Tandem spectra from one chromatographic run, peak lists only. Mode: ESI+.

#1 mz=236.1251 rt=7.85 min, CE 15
103.053 184
113.968 143
118.071 94
119.077 159
120.083 363
120.954 144
121.091 109
122.026 119
128.987 113
132.903 778
132.908 294
133.062 89
133.912 815
135.918 104
141.067 124
149.909 601
151.922 263
153.911 104
156.828 104
156.892 203
157.059 104
159.923 99
166.052 89
170.973 94
175.126 214
176.123 204
176.938 114
177.899 104
188.107 93
189.902 159
191.068 129
195.914 114
209.064 149
209.105 134
236.124 1000
236.129 378

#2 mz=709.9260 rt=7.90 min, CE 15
110.070 188
129.102 1000
141.105 144
155.081 107
161.091 109
169.096 143
185.092 214
195.077 170
197.127 123
213.088 136
226.119 336
240.136 221
543.787 111
612.334 119
622.591 120
628.123 115
634.318 119
638.914 140
639.125 181
647.541 191
652.315 130
652.738 153
655.742 314
655.965 157
659.857 256
660.357 114
661.744 110
664.588 144
670.105 118
681.605 133
681.674 181
682.017 118
682.349 183
700.516 111
703.874 130
706.627 208

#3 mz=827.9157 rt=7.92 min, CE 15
110.071 333
129.101 989
157.094 282
226.116 270
594.279 291
643.015 339
655.407 468
719.020 324
747.409 306
754.481 273
757.298 303
767.065 327
767.768 280
773.641 318
773.744 459
785.596 375
792.387 330
802.328 294
809.005 276
809.707 402
810.572 912
811.698 273
815.965 271
824.777 279
825.081 957
825.430 450
825.863 294
826.258 465
827.928 1000

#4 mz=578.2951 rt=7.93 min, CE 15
105.056 398
110.070 213
120.079 318
129.102 1000
130.049 179
136.064 294
146.054 195
148.062 231
169.128 183
171.114 234
191.118 190
213.083 278
214.119 179
221.119 179
224.105 190
234.998 179
235.083 184
240.100 245
305.091 187
339.067 190
353.168 209
355.176 173
466.208 225
471.244 179
488.808 184
521.266 264
525.727 245
528.271 170
529.547 253
538.273 173
547.292 201
549.276 173
549.782 195
572.871 272
573.695 442
575.775 247

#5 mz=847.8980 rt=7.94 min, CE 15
129.102 256
213.085 67
213.092 59
226.117 147
301.126 57
472.931 66
658.285 68
737.128 60
745.595 76
746.642 57
775.355 58
788.129 78
788.585 130
788.610 67
803.406 66
811.857 58
814.378 76
819.462 69
820.969 68
825.624 69
826.993 73
831.935 75
838.900 112
839.062 58
841.386 96
841.405 101
843.409 62
844.139 58
844.171 76
844.697 72
845.043 76
845.397 86
845.410 73
845.451 63
847.887 1000
847.904 674

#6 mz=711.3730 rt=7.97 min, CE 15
129.103 1000
153.105 202
169.093 250
215.802 507
511.281 226
563.801 255
611.592 204
626.323 227
628.299 193
633.531 263
635.531 215
637.923 261
638.718 283
642.950 257
656.295 261
656.357 226
659.851 274
660.115 226
661.140 230
665.673 250
668.309 222
670.278 296
673.785 193
679.687 261
685.346 211
688.673 226
692.348 527
693.951 246
701.504 215
704.293 283
704.793 233
706.327 245
706.341 372
707.891 353
709.650 200
711.366 667

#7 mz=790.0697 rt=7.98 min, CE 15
110.071 257
129.101 768
143.120 243
217.081 241
226.115 273
316.113 379
387.149 234
453.382 224
552.629 257
602.764 227
629.343 237
727.300 250
729.206 236
738.210 236
748.784 313
754.647 227
755.928 259
764.304 339
764.611 224
773.053 238
774.400 236
779.101 276
782.342 276
782.555 257
783.336 271
787.002 311
787.417 285
787.914 266
788.369 315
790.062 1000

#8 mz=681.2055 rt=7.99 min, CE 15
129.102 1000
157.060 132
195.074 115
226.120 134
230.114 145
407.657 134
538.283 112
578.023 114
585.249 108
586.991 121
596.970 119
602.070 159
607.697 125
611.301 200
632.530 114
636.113 131
649.929 290
650.122 114
652.255 126
652.346 130
652.747 129
655.932 243
655.950 139
656.149 144
656.324 122
656.336 118
657.249 168
661.559 378
661.732 128
662.162 185
664.311 172
665.060 159
667.317 155
669.860 126
674.324 168
674.557 182

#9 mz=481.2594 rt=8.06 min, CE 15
129.104 5
481.260 1000

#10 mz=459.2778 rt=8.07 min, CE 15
114.103 579
119.019 522
121.084 537
128.106 507
129.102 1000
133.084 746
141.068 552
162.096 507
175.120 687
184.055 627
189.880 702
195.113 582
196.145 731
221.076 537
231.118 612
243.089 791
251.115 522
253.111 761
263.104 834
285.077 612
307.160 702
317.357 522
326.141 731
328.858 522
344.155 687
360.230 597
375.228 955
377.167 836
385.872 552
395.699 597
400.085 582
410.217 776
413.179 582
432.676 552
438.477 836
439.699 672

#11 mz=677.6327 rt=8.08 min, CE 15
124.113 182
129.099 385
129.103 1000
141.066 208
151.056 165
151.087 176
181.061 208
182.095 210
183.154 227
411.227 172
477.236 175
491.717 180
501.251 271
518.735 256
520.237 170
588.605 198
602.289 380
603.309 263
604.994 193
610.291 165
626.427 190
629.318 165
636.334 180
638.734 294
639.645 220
640.642 172
642.516 177
648.739 385
652.651 195
654.308 167
659.920 177
663.126 182
663.516 170
669.916 286
674.313 172
674.574 225

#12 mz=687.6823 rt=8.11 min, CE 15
110.073 322
114.054 499
129.101 902
129.105 596
159.078 278
183.072 231
216.098 246
230.115 311
239.147 340
239.153 345
240.137 283
371.204 231
389.215 315
459.912 228
463.190 303
503.213 327
517.168 233
517.308 479
620.272 218
630.394 264
633.327 275
649.715 368
650.002 254
650.316 361
650.336 256
650.347 226
655.753 360
661.740 314
664.840 287
667.864 332
670.543 254
675.993 223
676.011 365
679.584 283
680.718 275
687.682 1000

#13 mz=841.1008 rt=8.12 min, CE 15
155.082 700
169.096 544
268.164 441
283.137 499
417.221 1000
564.309 293
676.296 302
691.665 287
699.343 428
705.534 370
718.003 284
721.638 299
754.081 336
774.910 342
781.364 398
782.434 376
786.085 463
786.638 391
792.419 409
792.917 433
794.283 327
796.458 342
797.518 311
798.582 311
808.438 296
815.319 314
818.419 339
819.901 342
821.159 389
822.226 284
822.979 330
824.432 476
824.455 498
825.449 318
834.372 339

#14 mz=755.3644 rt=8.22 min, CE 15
110.072 493
129.102 1000
136.062 495
173.124 399
185.095 457
199.072 452
227.063 442
227.069 360
230.114 428
239.120 432
288.067 374
288.119 771
316.114 856
574.592 515
642.141 554
645.307 656
665.314 408
668.284 399
669.090 374
669.542 365
675.570 457
681.348 408
690.567 374
700.224 418
705.668 428
712.837 544
732.854 365
737.867 413
743.699 374
746.346 419
748.079 918
751.392 369
751.877 389
752.008 530
752.860 452
755.372 961

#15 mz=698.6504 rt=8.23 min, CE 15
129.102 374
162.101 374
164.087 386
211.146 588
261.176 456
397.219 449
448.190 418
464.719 392
510.911 570
524.203 544
566.625 430
581.232 489
589.310 418
599.420 506
605.356 374
605.589 424
610.307 665
622.810 475
636.934 443
639.120 551
643.610 557
646.287 538
653.254 392
656.707 1000
667.794 494
671.773 392
673.354 601
678.675 557
680.286 437
683.986 570
686.997 411
688.334 418
688.776 411
691.312 462
692.257 468
696.588 430

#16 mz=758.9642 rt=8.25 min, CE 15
126.058 385
129.103 868
130.053 369
133.062 740
159.079 487
169.099 392
171.075 510
199.074 399
201.118 382
209.092 443
227.063 928
245.076 440
288.119 391
301.153 605
316.112 1000
316.120 426
414.163 365
497.270 380
523.263 399
577.276 410
660.710 542
674.365 443
694.357 594
700.332 409
701.881 413
707.683 469
719.367 384
720.382 432
732.660 498
733.022 351
749.624 399
754.058 421
754.164 542
757.043 395
757.346 389
757.384 504

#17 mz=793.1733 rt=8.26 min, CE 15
116.069 596
120.079 571
129.104 973
133.062 647
136.076 682
143.119 562
199.072 555
199.106 541
227.066 555
288.163 720
414.235 552
480.242 534
513.568 548
549.296 562
553.764 562
616.826 596
631.628 568
663.824 720
674.035 589
687.609 651
721.042 563
722.039 623
737.603 877
741.129 562
755.130 1000
759.467 678
762.715 541
763.204 651
769.827 568
770.011 617
771.299 545
781.565 589
781.698 1000
786.041 685
789.368 945
791.422 555

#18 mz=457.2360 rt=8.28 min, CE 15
103.054 445
110.071 1000
110.098 352
113.073 336
120.081 719
125.068 383
129.072 398
129.104 717
143.078 328
149.073 317
153.103 328
159.112 354
159.118 399
163.086 578
169.096 516
185.092 340
185.099 352
195.087 336
208.029 305
213.127 438
223.161 344
240.094 336
243.076 516
244.122 383
244.142 320
248.176 422
255.108 438
318.670 703
355.665 367
355.875 414
365.786 328
404.219 375
432.679 484
440.108 484
448.260 375
451.241 312

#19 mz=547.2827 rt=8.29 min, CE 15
120.081 1000
129.064 323
129.101 281
129.106 300
130.050 552
157.101 341
185.093 570
192.122 299
197.130 299
201.078 299
201.121 387
222.061 305
226.125 411
235.120 458
254.035 305
265.124 382
295.115 323
323.182 288
328.159 299
349.653 282
354.129 282
365.048 329
390.155 358
446.181 329
450.175 282
462.719 329
466.244 323
496.063 775
502.274 323
513.900 282
521.253 323
522.596 370
525.267 370
539.646 305
539.752 452
540.286 358

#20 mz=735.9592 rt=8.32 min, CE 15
110.071 626
126.058 487
129.101 786
144.067 476
187.105 1000
199.110 460
217.081 792
222.125 551
224.107 471
316.113 497
400.443 508
439.193 476
512.773 487
546.255 417
586.288 412
631.378 412
669.091 476
671.354 449
672.164 497
686.948 594
687.492 599
695.331 717
702.505 538
713.135 422
716.074 449
718.302 428
720.075 567
720.754 628
725.080 471
725.311 567
730.433 471
731.585 412
731.848 406
732.970 728

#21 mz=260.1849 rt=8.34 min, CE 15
100.968 341
108.077 248
111.894 635
119.085 325
129.096 325
135.872 325
140.041 277
144.046 681
144.100 831
144.105 346
145.067 323
147.092 418
147.143 367
148.986 604
150.914 263
153.071 279
157.900 325
159.033 728
161.031 341
164.075 356
167.920 372
169.903 263
174.920 294
175.092 464
176.886 325
180.948 263
182.910 371
187.949 387
202.142 449
203.109 526
217.069 418
217.093 495
218.928 294
219.042 356
233.826 728
260.184 1000

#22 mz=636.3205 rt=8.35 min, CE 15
102.053 336
110.072 1000
115.088 460
129.103 416
140.081 346
143.086 464
155.085 346
169.103 310
173.090 342
185.091 418
187.108 322
196.110 371
201.142 485
205.094 322
336.237 346
419.194 406
467.224 336
477.212 487
480.265 302
494.491 426
518.322 712
524.769 322
566.288 658
572.252 475
573.728 426
577.286 299
589.141 332
589.254 366
612.661 455
617.075 500
617.277 361
620.609 322
627.280 332
630.091 361
630.319 317
631.980 346

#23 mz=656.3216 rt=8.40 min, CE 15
110.073 826
115.089 499
120.079 1000
129.066 687
147.078 454
153.103 499
155.080 776
155.087 663
173.059 403
183.076 631
185.096 707
244.129 477
302.128 471
327.188 499
347.677 448
462.376 459
474.192 477
478.236 562
493.221 426
495.755 590
512.296 535
545.780 443
555.624 443
555.792 431
562.283 505
563.922 522
586.725 499
618.573 499
627.490 426
630.328 635
632.304 408
633.344 533
638.562 443
648.086 477
651.277 437
653.926 437

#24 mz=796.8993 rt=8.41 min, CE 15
120.079 115
129.102 260
164.118 107
505.275 169
541.446 89
566.108 113
655.746 96
696.827 105
700.854 111
708.868 121
721.753 97
728.150 199
731.790 121
741.393 100
741.628 96
742.319 128
753.122 95
753.834 96
764.687 121
772.609 100
774.676 139
774.946 154
779.814 108
781.382 146
781.722 116
782.384 114
783.557 95
783.628 121
784.641 103
785.570 178
785.993 106
789.122 123
792.405 93
794.827 111
795.022 141
796.897 1000

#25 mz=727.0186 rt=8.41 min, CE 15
102.054 252
114.056 873
141.102 236
155.082 267
181.059 276
212.102 228
231.063 399
235.119 257
286.150 230
344.109 1000
415.146 661
433.251 375
472.166 502
544.308 215
554.595 216
564.031 252
605.079 296
609.286 228
614.232 281
614.974 226
616.259 221
621.353 213
646.857 231
649.355 305
657.663 313
667.983 258
678.369 390
685.318 219
696.501 245
699.642 329
701.967 216
704.356 286
719.676 334
721.013 334
721.359 433
721.681 828

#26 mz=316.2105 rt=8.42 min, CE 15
100.081 147
109.877 75
111.075 79
112.912 69
118.943 75
129.069 91
133.034 88
135.080 75
144.104 131
145.102 105
148.090 105
154.873 239
158.028 98
173.130 124
184.124 223
188.036 141
189.979 75
194.103 151
194.829 137
195.044 95
196.024 82
198.062 144
230.867 121
234.992 72
236.106 102
239.135 82
240.085 75
242.124 95
255.114 85
257.141 173
261.077 82
284.119 88
296.862 75
301.032 72
302.027 108
316.210 1000

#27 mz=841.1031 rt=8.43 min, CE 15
129.102 632
268.165 525
320.694 537
417.212 543
596.297 525
616.347 629
660.767 636
706.678 605
736.561 703
749.927 518
753.754 580
755.292 555
757.165 722
757.948 518
759.044 562
761.309 839
781.334 617
785.403 543
791.801 1000
794.344 703
796.047 759
801.035 531
804.418 845
805.120 580
813.896 531
819.382 562
821.049 525
825.395 765
826.139 549
828.383 537
832.978 623
833.265 599
834.770 889
834.975 537
836.253 809
838.386 794

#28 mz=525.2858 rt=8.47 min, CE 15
136.063 5
525.286 1000

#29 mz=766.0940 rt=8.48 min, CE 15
110.072 161
120.081 222
129.102 542
213.122 161
226.117 284
235.116 164
255.095 131
354.214 134
430.681 138
451.233 139
512.293 134
555.285 154
581.890 154
596.342 181
639.055 131
652.986 149
655.615 141
671.343 131
689.739 172
712.613 270
720.154 151
722.299 256
734.712 153
738.406 443
747.345 144
752.813 129
754.338 207
754.754 131
757.538 184
758.120 209
760.037 260
760.081 129
761.932 214
762.064 367
766.083 803
766.101 1000

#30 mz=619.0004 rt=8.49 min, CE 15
110.070 277
120.079 160
122.087 157
129.100 451
136.076 172
155.087 160
159.078 246
191.078 163
195.075 190
212.107 208
279.146 172
341.149 184
381.037 1000
383.192 169
427.726 226
432.211 247
482.767 169
494.395 178
515.201 193
517.928 169
527.974 199
544.959 196
563.278 202
574.569 184
580.791 226
584.307 392
589.772 232
592.597 166
603.954 217
605.637 226
609.675 190
611.801 199
613.224 184
614.001 331
616.104 235
619.001 901

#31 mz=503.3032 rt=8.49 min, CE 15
104.109 308
112.088 1000
120.082 793
121.993 400
129.102 767
133.085 654
138.127 438
143.080 300
145.048 315
146.017 346
152.079 362
168.073 400
168.112 346
187.149 315
215.092 331
223.064 315
225.159 292
226.121 323
230.142 346
246.134 408
247.112 338
258.138 331
262.131 400
281.155 385
290.107 300
290.161 319
305.151 346
306.191 392
306.761 300
353.817 346
389.786 369
416.713 377
440.850 285
460.686 377
471.229 408
489.098 292

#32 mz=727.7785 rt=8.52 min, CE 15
129.102 871
183.149 831
185.093 720
201.089 588
203.101 993
215.141 485
300.125 524
336.761 548
542.297 599
561.293 497
568.046 1000
568.289 741
568.534 483
575.789 475
590.268 500
593.301 825
595.303 645
598.674 497
613.854 633
637.360 672
638.572 509
647.908 503
664.526 616
671.620 514
680.670 690
683.475 610
701.326 531
702.691 514
706.301 520
706.680 503
711.713 554
713.286 473
714.733 554
722.652 554
723.137 949
724.186 486

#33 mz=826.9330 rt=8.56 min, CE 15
129.103 419
504.425 196
679.728 163
690.994 169
750.275 156
781.269 197
783.362 212
784.807 245
789.655 156
792.799 155
795.844 143
798.033 160
800.141 144
806.969 260
807.388 179
807.901 161
813.710 163
815.451 146
822.896 150
823.368 189
823.735 202
825.361 201
825.399 1000
826.930 463

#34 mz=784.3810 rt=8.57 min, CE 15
120.080 809
129.101 562
133.064 467
136.062 1000
136.078 590
153.066 481
169.097 425
343.196 675
439.101 603
532.383 411
581.611 444
596.977 392
616.690 444
633.745 481
641.355 500
661.239 382
663.325 403
684.845 387
689.317 420
693.884 453
696.895 510
697.539 392
701.066 519
721.859 472
729.306 429
731.320 411
735.070 429
740.817 425
742.968 401
743.369 580
750.684 557
758.863 392
761.368 557
764.381 411
765.862 585
768.066 687

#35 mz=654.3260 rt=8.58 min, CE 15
110.072 810
129.101 616
129.105 397
130.051 449
131.088 456
141.102 474
141.108 434
169.133 1000
186.105 490
213.090 476
231.148 435
397.195 401
415.195 571
449.282 415
479.303 571
491.275 503
492.261 403
499.268 461
501.515 422
504.497 442
549.747 422
572.307 564
577.260 442
585.660 667
595.310 612
598.299 525
601.367 422
611.301 483
618.631 422
622.695 422
624.475 524
625.312 524
626.981 408
633.757 503
640.336 469
646.714 708

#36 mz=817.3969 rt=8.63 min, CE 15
110.071 416
186.094 433
208.107 465
238.174 380
256.131 1000
455.184 413
509.249 469
540.276 429
605.794 429
663.978 398
668.964 380
727.044 447
731.336 437
745.877 420
751.349 658
757.040 465
760.346 389
762.853 535
765.863 389
767.036 389
773.819 474
774.323 362
780.920 465
795.053 483
801.595 407
805.088 436
808.866 358
812.396 438
812.705 375
814.060 456
817.393 515
817.405 600

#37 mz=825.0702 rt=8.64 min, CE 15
129.068 408
129.101 582
187.107 470
302.114 484
483.165 433
605.275 509
613.340 396
640.974 594
656.590 359
703.299 378
722.399 410
737.330 627
737.990 355
745.842 410
748.394 357
749.630 562
752.325 507
756.049 392
765.106 387
768.356 663
776.396 481
783.340 419
785.696 355
787.973 557
798.324 484
802.255 636
810.015 512
812.944 613
813.628 406
815.234 1000
815.694 410
815.956 461
817.799 424
819.531 567
819.831 433
825.071 389

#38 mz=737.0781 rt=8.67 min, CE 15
110.071 343
129.104 517
147.079 241
155.081 427
226.119 658
506.294 240
509.763 284
559.257 257
562.332 419
579.311 377
585.259 253
593.965 244
596.334 303
628.656 253
633.346 257
647.837 288
657.053 275
666.092 346
668.131 294
676.074 272
688.824 284
694.889 341
694.911 417
695.390 242
695.404 769
695.837 547
699.184 386
700.927 235
704.583 278
705.674 383
712.375 297
715.870 331
716.355 288
719.361 303
721.240 328
737.071 1000

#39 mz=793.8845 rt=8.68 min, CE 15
129.105 783
185.089 426
240.137 321
296.122 357
505.770 357
509.155 326
610.666 362
651.312 475
651.647 335
653.931 448
677.590 425
698.354 525
701.332 330
717.816 371
724.836 570
725.877 439
732.968 403
742.052 471
742.810 452
746.368 511
749.154 357
765.372 1000
765.784 326
766.326 552
766.818 366
773.442 475
775.285 416
775.651 484
776.011 547
777.934 353
779.849 389
780.576 565
782.800 366
783.662 330
789.374 344
791.352 326

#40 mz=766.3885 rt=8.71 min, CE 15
141.102 69
221.110 69
376.197 71
557.253 81
590.287 74
606.359 80
621.090 112
645.536 72
667.833 71
698.042 98
698.758 68
699.285 81
722.266 69
724.627 84
732.596 75
732.828 67
742.052 71
742.380 85
746.369 134
746.720 70
749.042 83
751.327 100
751.710 544
751.721 453
752.034 239
752.052 1000
752.082 157
752.385 527
752.705 95
752.717 274
753.037 73
753.063 169
753.724 148
760.393 73
760.708 67
766.395 635

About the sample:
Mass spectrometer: Waters SYNAPT G2-S
